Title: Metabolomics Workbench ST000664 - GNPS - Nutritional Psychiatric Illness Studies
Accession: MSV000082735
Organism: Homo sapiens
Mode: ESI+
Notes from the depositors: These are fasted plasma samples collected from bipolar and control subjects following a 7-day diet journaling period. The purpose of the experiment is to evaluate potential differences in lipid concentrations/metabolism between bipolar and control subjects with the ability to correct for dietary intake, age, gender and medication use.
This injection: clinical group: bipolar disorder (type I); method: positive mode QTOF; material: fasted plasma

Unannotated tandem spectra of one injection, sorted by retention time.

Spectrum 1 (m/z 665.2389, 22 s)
|m/z|Intensity|
|:---|:---|
|315.1150|999|
|529.1760|921|
|647.1955|794|
|333.0876|729|
|315.0791|639|
|629.1845|544|
|587.1788|447|
|443.1160|406|
|511.1650|324|
|528.1683|201|
|188.0593|176|
|233.0778|175|
|547.1855|135|
|461.1289|133|
|648.1946|109|
|569.1664|100|
|291.0785|78|
|605.1874|76|
|425.1105|73|
|530.1597|59|
|298.0879|58|
|205.0846|57|

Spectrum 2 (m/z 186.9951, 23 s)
|m/z|Intensity|
|:---|:---|
|104.9931|999|
|186.9949|210|
|112.8958|118|

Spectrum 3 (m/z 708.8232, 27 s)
|m/z|Intensity|
|:---|:---|
|610.8532|999|
|512.8773|786|
|234.9171|754|
|316.9209|653|
|332.8968|595|
|414.8972|570|
|708.8221|504|
|136.9408|366|
|528.8346|281|
|218.9452|173|
|430.8548|155|
|316.9898|114|
|610.9122|105|
|450.8411|90|
|512.9052|72|
|236.9041|65|
|414.8747|65|
|292.8660|55|
|626.8353|53|
|528.8635|49|

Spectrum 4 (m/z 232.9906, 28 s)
|m/z|Intensity|
|:---|:---|
|232.9921|999|
|215.1453|64|
|215.1060|60|
|151.1193|57|
|69.0447|34|
|133.0643|7|

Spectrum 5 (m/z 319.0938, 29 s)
|m/z|Intensity|
|:---|:---|
|319.0941|999|
|138.9376|244|
|136.9408|185|
|220.9411|121|
|218.9477|70|
|221.0359|68|
|94.9315|64|
|236.9178|56|
|274.9098|45|
|176.8770|34|
|236.9415|25|
|234.9168|24|

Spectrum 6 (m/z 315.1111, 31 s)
|m/z|Intensity|
|:---|:---|
|59.0637|999|
|232.9920|881|
|254.9753|571|
|243.1146|228|
|257.1649|205|
|194.9557|179|
|211.0228|106|
|85.0329|101|
|257.0064|88|
|212.1981|80|
|98.9750|73|
|163.1209|70|
|122.0585|61|
|240.0800|57|

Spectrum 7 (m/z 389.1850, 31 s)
|m/z|Intensity|
|:---|:---|
|389.1852|999|
|195.0376|913|
|105.0702|333|
|116.9672|320|
|371.0598|255|
|106.0721|185|
|353.2494|124|
|107.0758|107|
|201.0435|82|
|335.2415|68|
|345.0237|61|

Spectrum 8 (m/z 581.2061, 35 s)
|m/z|Intensity|
|:---|:---|
|195.0363|999|
|581.2141|421|
|116.9698|81|
|295.1076|57|

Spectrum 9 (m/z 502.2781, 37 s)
|m/z|Intensity|
|:---|:---|
|502.2777|999|
|88.0773|195|
|415.2094|183|
|119.0866|89|
|281.1364|22|
|135.0824|20|

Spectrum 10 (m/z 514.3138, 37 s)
|m/z|Intensity|
|:---|:---|
|514.3145|999|
|100.1134|205|
|415.2107|149|
|119.0862|93|
|83.0876|20|
|281.1387|18|
|135.0808|17|
|454.1541|14|

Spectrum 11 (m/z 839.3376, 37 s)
|m/z|Intensity|
|:---|:---|
|453.1658|999|
|425.1347|309|
|839.3334|110|

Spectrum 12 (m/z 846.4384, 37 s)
|m/z|Intensity|
|:---|:---|
|415.2101|999|
|432.2370|428|
|846.4366|168|
|119.0867|116|
|281.1386|73|

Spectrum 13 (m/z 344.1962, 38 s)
|m/z|Intensity|
|:---|:---|
|59.0638|999|
|327.0774|558|
|286.1446|535|
|201.0565|331|
|327.2136|122|
|215.0205|119|
|327.0106|95|
|115.0539|86|
|173.0596|76|
|174.9996|73|
|233.0371|69|
|152.0710|65|
|135.0492|64|
|251.0449|60|
|153.0697|43|
|98.9865|41|
|143.0509|41|

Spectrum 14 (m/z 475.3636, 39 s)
|m/z|Intensity|
|:---|:---|
|59.0637|999|
|475.3611|862|
|376.2580|805|
|60.0665|181|
|458.2188|124|
|100.1130|85|

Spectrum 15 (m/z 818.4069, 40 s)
|m/z|Intensity|
|:---|:---|
|415.2088|999|
|432.2366|509|
|387.1793|298|
|818.4042|273|
|404.2049|138|
|119.0868|109|
|281.1383|61|

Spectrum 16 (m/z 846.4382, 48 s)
|m/z|Intensity|
|:---|:---|
|415.2111|999|
|432.2377|279|
|846.4379|103|
|119.0870|98|
|281.1393|53|

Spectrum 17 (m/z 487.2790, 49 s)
|m/z|Intensity|
|:---|:---|
|487.2791|999|
|59.0637|194|
|427.0099|32|
|73.0784|31|
|470.1930|25|
|322.1733|17|
|469.2649|16|
|324.9067|14|
|445.2138|12|
|195.0408|10|
|293.2155|9|
|321.1723|9|
|470.2199|8|
|470.3561|8|

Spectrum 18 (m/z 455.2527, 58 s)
|m/z|Intensity|
|:---|:---|
|455.2526|999|
|59.0630|318|
|453.7185|29|
|438.3535|23|
|239.1481|21|
|335.1989|18|
|119.0843|14|
|420.3116|14|
|337.2135|14|
|420.3456|13|
|332.8783|13|

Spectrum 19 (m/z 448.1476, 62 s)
|m/z|Intensity|
|:---|:---|
|448.1511|999|
|287.0875|282|
|285.0898|225|
|176.0686|40|
|218.1166|24|
|98.0972|16|
|164.0698|15|
|430.8857|12|

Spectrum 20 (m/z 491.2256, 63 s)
|m/z|Intensity|
|:---|:---|
|491.2303|999|
|59.0627|227|
|432.2180|195|
|431.2451|135|
|447.1877|76|
|455.3485|54|
|371.2143|42|
|473.3472|24|
|387.0046|21|
|387.2510|21|
|379.1748|14|
|285.2446|12|

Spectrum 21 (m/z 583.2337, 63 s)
|m/z|Intensity|
|:---|:---|
|59.0626|999|
|195.0350|961|
|297.1192|947|
|371.0549|714|
|389.0684|414|
|523.1392|204|
|419.1860|183|
|521.1687|163|
|523.3160|123|
|479.0827|117|
|116.9657|101|
|565.0792|85|
|539.1121|83|
|523.3393|82|
|503.3231|80|
|310.9908|63|
|299.1419|62|

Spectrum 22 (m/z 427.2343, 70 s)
|m/z|Intensity|
|:---|:---|
|427.2356|999|
|59.0627|333|
|195.0359|47|
|410.3945|38|
|344.9708|37|
|339.1280|31|
|409.2618|23|

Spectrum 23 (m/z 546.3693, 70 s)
|m/z|Intensity|
|:---|:---|
|184.0732|999|
|537.8557|399|
|185.0726|381|
|186.0764|368|
|133.0838|272|
|291.2315|226|
|89.0616|197|
|474.7834|193|
|221.1356|131|
|466.4087|127|
|85.1006|122|
|529.3825|102|
|487.0316|97|
|449.3874|94|
|247.2050|69|
|528.3390|68|
|177.1059|59|
|150.1067|54|
|147.0806|54|

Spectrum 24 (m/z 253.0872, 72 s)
|m/z|Intensity|
|:---|:---|
|195.0354|999|
|116.9679|710|
|59.0628|365|
|253.0868|102|
|134.9771|60|

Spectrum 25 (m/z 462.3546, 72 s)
|m/z|Intensity|
|:---|:---|
|462.3549|999|
|223.1678|572|
|445.3323|510|
|409.3152|371|
|445.3116|366|
|221.1484|288|
|341.0177|226|
|427.3145|211|
|205.1576|204|
|161.1306|129|
|445.1028|129|
|385.3102|120|
|163.1506|104|
|149.0925|100|
|196.0400|86|
|147.0651|74|
|321.2099|55|
|121.0960|45|
|179.1046|41|
|163.1398|26|
|145.0966|25|

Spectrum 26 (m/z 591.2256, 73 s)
|m/z|Intensity|
|:---|:---|
|195.0350|999|
|116.9672|113|

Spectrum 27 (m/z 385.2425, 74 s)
|m/z|Intensity|
|:---|:---|
|59.0626|999|
|385.2385|751|
|119.0857|350|
|333.2750|207|
|265.1520|185|
|265.1341|148|
|350.3079|85|

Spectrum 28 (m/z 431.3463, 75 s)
|m/z|Intensity|
|:---|:---|
|431.3466|999|
|59.0634|852|
|237.0849|274|
|195.0369|182|
|116.9690|41|

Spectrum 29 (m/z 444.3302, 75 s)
|m/z|Intensity|
|:---|:---|
|444.3284|999|
|427.3006|867|
|315.1783|629|
|399.2486|152|
|133.0834|93|
|121.0638|86|
|209.1179|83|
|233.1916|81|
|177.1112|67|
|277.2235|65|
|165.0891|60|
|89.0609|46|
|299.1675|44|
|147.0807|40|

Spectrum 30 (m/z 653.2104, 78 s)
|m/z|Intensity|
|:---|:---|
|653.2139|999|
|59.0625|137|
|184.0826|11|

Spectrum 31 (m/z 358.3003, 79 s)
|m/z|Intensity|
|:---|:---|
|207.1012|999|
|341.0946|949|
|256.9647|419|
|133.0658|256|
|358.3055|241|
|274.9715|94|
|341.1849|79|
|229.0490|63|
|152.0661|57|
|151.0759|53|
|340.2878|48|
|266.2545|42|
|323.3008|41|
|248.2476|41|

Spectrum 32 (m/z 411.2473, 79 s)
|m/z|Intensity|
|:---|:---|
|411.2488|999|
|217.0199|359|
|358.2818|123|
|232.9802|121|
|291.1607|111|
|149.0223|98|
|217.1038|48|
|376.3019|47|
|250.9840|34|
|150.0268|23|
|394.2191|21|
|337.2115|20|
|293.0005|18|

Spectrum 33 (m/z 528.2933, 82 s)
|m/z|Intensity|
|:---|:---|
|528.2906|999|
|387.2852|557|
|385.2752|238|
|387.3026|164|
|510.2958|103|
|387.3215|90|
|386.2723|89|
|201.1628|86|
|199.1581|86|
|107.0879|63|
|424.2438|62|
|510.2823|34|
|493.3723|34|

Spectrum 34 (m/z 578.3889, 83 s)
|m/z|Intensity|
|:---|:---|
|520.3378|999|
|184.0731|123|
|578.3906|101|
|502.3258|71|

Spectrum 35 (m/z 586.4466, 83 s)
|m/z|Intensity|
|:---|:---|
|586.4489|999|
|569.4230|212|
|415.2571|182|
|133.0889|58|
|177.1121|49|
|89.0611|36|
|243.2351|23|
|392.3061|19|
|287.2579|18|
|327.2056|15|
|57.0738|13|
|371.2187|12|
|569.3871|10|

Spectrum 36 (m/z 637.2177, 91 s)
|m/z|Intensity|
|:---|:---|
|637.2178|999|
|59.0635|128|
|620.4265|58|
|577.3829|57|
|533.1868|43|
|619.4370|25|
|559.3636|24|
|517.3505|18|
|133.0861|14|
|619.0132|12|
|577.3558|12|
|517.2288|11|
|195.0340|10|
|577.2021|9|
|89.0597|7|
|349.1608|7|
|184.0807|7|
|577.1766|6|
|517.3325|6|
|217.0213|6|
|456.1979|5|

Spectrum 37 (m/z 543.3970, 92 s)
|m/z|Intensity|
|:---|:---|
|543.3972|999|
|484.2522|460|
|349.1750|196|
|483.1692|166|
|349.1918|81|
|483.2637|73|
|483.2429|65|
|104.1090|55|
|483.1885|55|
|425.1541|53|
|59.0623|41|
|146.9833|36|
|315.0029|33|
|217.0163|24|
|485.2669|24|

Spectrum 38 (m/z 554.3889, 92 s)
|m/z|Intensity|
|:---|:---|
|496.3382|999|
|184.0724|506|
|554.3875|119|

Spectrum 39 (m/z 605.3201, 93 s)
|m/z|Intensity|
|:---|:---|
|605.3192|999|
|547.3546|218|
|217.0169|140|
|317.1762|91|
|59.0623|88|
|411.0408|76|
|520.3198|33|
|507.3231|28|
|546.3497|26|
|425.1524|20|
|411.2441|19|
|261.1163|19|
|195.0308|17|
|184.0734|15|
|443.1668|15|
|377.2229|11|
|195.0382|10|

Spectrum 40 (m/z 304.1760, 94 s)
|m/z|Intensity|
|:---|:---|
|113.0614|999|
|287.1534|265|
|182.1232|70|
|287.1931|44|

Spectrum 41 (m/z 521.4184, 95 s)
|m/z|Intensity|
|:---|:---|
|184.0728|999|
|195.0371|748|
|521.4171|447|
|503.3290|387|
|104.1080|259|
|185.0766|253|
|461.1904|179|
|116.9702|95|
|503.4102|92|
|124.9992|82|
|485.3969|78|
|338.2728|76|
|105.1109|67|
|467.3899|49|
|461.2628|48|
|327.2233|47|
|519.6666|43|
|263.2444|43|
|86.0975|42|

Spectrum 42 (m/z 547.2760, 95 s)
|m/z|Intensity|
|:---|:---|
|530.3749|999|
|184.0735|591|
|529.3514|367|
|185.0742|201|
|404.2320|183|
|547.2812|163|
|292.2334|141|
|403.2303|130|
|291.2314|129|
|133.0867|123|
|104.1098|103|
|248.2056|75|
|336.2619|68|
|209.1195|58|
|89.0622|51|
|165.0928|51|
|121.0643|49|
|335.2576|44|
|247.2060|43|

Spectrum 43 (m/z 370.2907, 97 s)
|m/z|Intensity|
|:---|:---|
|227.1291|999|
|121.0654|233|
|165.0931|207|
|353.2736|176|
|71.0876|80|
|133.0859|76|
|85.1057|54|
|89.0609|48|

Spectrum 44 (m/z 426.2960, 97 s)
|m/z|Intensity|
|:---|:---|
|426.2950|999|
|100.1141|744|
|119.0856|339|
|59.0627|267|
|409.3569|212|
|207.1011|176|
|373.3144|157|
|327.1893|126|
|417.8123|95|
|83.0923|69|
|55.0603|65|
|327.2048|63|
|103.0427|53|
|133.0631|40|

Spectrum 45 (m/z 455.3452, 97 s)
|m/z|Intensity|
|:---|:---|
|455.3435|999|
|314.2783|603|
|59.0629|324|
|313.2777|113|
|149.0243|45|
|397.3279|42|
|438.3520|33|

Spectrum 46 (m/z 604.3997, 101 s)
|m/z|Intensity|
|:---|:---|
|546.3528|999|
|587.4123|205|
|184.0733|109|
|528.3427|65|
|305.2473|48|

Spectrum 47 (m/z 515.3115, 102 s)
|m/z|Intensity|
|:---|:---|
|515.3129|999|
|478.3267|126|
|104.1076|104|
|485.7756|78|
|478.2565|50|
|313.2737|46|
|431.1868|41|
|162.9434|27|
|513.6726|26|
|419.2559|24|
|316.9444|22|
|475.2166|21|
|240.0956|20|
|476.7689|19|
|290.9313|14|
|419.1904|13|
|86.0993|13|
|260.9238|13|
|296.0526|12|
|192.9607|12|
|350.1822|10|
|295.1923|9|

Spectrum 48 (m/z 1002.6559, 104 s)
|m/z|Intensity|
|:---|:---|
|1002.6538|999|
|991.6691|380|
|496.3398|151|
|518.3199|91|
|924.5505|18|

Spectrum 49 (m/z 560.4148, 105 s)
|m/z|Intensity|
|:---|:---|
|560.4120|999|
|543.3845|359|
|403.2302|91|
|305.2455|72|
|501.2353|68|
|133.0856|47|
|261.2215|45|
|177.1116|33|
|165.0910|25|
|349.2719|21|
|89.0604|21|
|499.3660|17|
|104.1069|16|
|504.2677|15|
|121.0647|14|

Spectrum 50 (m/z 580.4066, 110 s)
|m/z|Intensity|
|:---|:---|
|522.3529|999|
|184.0736|123|
|580.4055|104|
|504.3437|62|

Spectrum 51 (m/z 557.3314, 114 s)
|m/z|Intensity|
|:---|:---|
|195.0358|999|
|557.3367|272|
|372.2335|154|
|522.4202|109|
|540.4225|95|
|116.9685|84|
|371.2302|79|
|356.0774|75|
|497.1837|75|
|119.0858|52|
|468.4144|47|
|134.9796|47|
|223.1869|44|

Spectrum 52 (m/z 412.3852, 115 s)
|m/z|Intensity|
|:---|:---|
|412.3862|999|
|59.0631|894|
|218.0212|679|
|217.0135|595|
|293.0128|303|
|232.9834|231|
|217.0274|223|
|195.0348|99|
|150.0284|87|
|352.1973|80|
|100.1138|64|
|115.0781|46|

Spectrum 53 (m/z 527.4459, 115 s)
|m/z|Intensity|
|:---|:---|
|527.4388|999|
|328.2022|211|
|327.2079|180|
|59.0642|178|
|468.2995|122|
|184.0733|59|
|510.3379|59|
|177.1111|50|
|133.0884|43|
|510.3988|41|
|195.0334|40|
|492.2827|38|
|89.0620|36|
|510.4152|36|
|221.1380|32|
|342.3162|32|
|469.3266|31|
|485.2794|29|
|465.2112|28|
|306.1824|23|
|283.1735|22|
|89.0716|20|

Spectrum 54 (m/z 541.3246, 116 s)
|m/z|Intensity|
|:---|:---|
|541.3279|999|
|505.4170|232|
|184.0747|209|
|393.1609|199|
|523.4338|179|
|481.1706|159|
|506.4216|146|
|104.1069|119|
|195.0327|106|
|483.3537|98|
|281.2422|95|
|411.1697|94|
|502.7748|88|
|437.1566|82|
|328.2067|81|
|470.4066|73|
|89.0624|68|
|469.4062|60|
|539.6226|52|
|523.3741|51|
|504.3299|50|
|393.1372|44|

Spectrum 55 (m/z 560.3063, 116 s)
|m/z|Intensity|
|:---|:---|
|560.3046|999|
|501.2383|200|
|543.3862|63|
|104.1086|45|
|317.2667|26|
|543.4347|25|
|504.2677|25|
|525.4450|19|
|283.2623|16|
|305.2425|14|
|246.2265|13|
|403.2368|13|
|543.4052|11|
|321.2084|11|
|463.4002|10|
|282.2516|10|
|86.0963|9|
|478.1673|9|
|500.2322|8|

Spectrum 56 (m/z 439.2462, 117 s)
|m/z|Intensity|
|:---|:---|
|319.1942|999|
|379.2176|174|
|439.2506|146|
|337.2051|110|
|263.1286|43|

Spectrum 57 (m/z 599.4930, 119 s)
|m/z|Intensity|
|:---|:---|
|319.1941|999|
|599.4977|113|
|337.2044|110|

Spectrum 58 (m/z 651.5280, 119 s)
|m/z|Intensity|
|:---|:---|
|651.5255|999|
|59.0631|75|
|184.0700|37|
|457.3275|25|
|195.0357|20|
|325.2134|16|
|566.3109|14|
|232.9794|13|
|457.3625|12|

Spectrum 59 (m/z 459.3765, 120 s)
|m/z|Intensity|
|:---|:---|
|459.3799|999|
|59.0632|569|
|401.1985|210|
|319.2178|79|
|371.1873|74|
|442.3224|70|
|265.1159|36|

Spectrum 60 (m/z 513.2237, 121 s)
|m/z|Intensity|
|:---|:---|
|513.2214|999|
|232.9832|248|
|319.1959|175|
|195.0328|100|
|184.0723|83|
|495.3598|62|
|185.0777|47|
|148.8855|47|
|104.1059|40|
|187.0810|37|
|186.0736|34|
|105.1108|31|
|146.8736|24|
|453.1311|23|
|337.2099|22|
|329.2877|22|
|460.3973|16|
|86.0952|14|
|116.9683|14|
|330.3065|14|
|250.9922|14|
|186.0841|13|

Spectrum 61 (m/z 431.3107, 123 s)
|m/z|Intensity|
|:---|:---|
|431.3094|999|
|237.0817|353|
|195.0357|222|
|116.9672|78|
|134.9751|19|
|59.0630|19|
|396.3191|18|
|369.2168|17|
|163.1179|16|
|413.3445|15|

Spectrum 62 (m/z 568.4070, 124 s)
|m/z|Intensity|
|:---|:---|
|510.3523|999|
|568.4055|120|
|184.0727|108|
|492.3408|59|

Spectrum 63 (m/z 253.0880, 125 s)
|m/z|Intensity|
|:---|:---|
|195.0359|999|
|116.9681|702|
|59.0630|432|
|253.0881|103|
|134.9799|70|
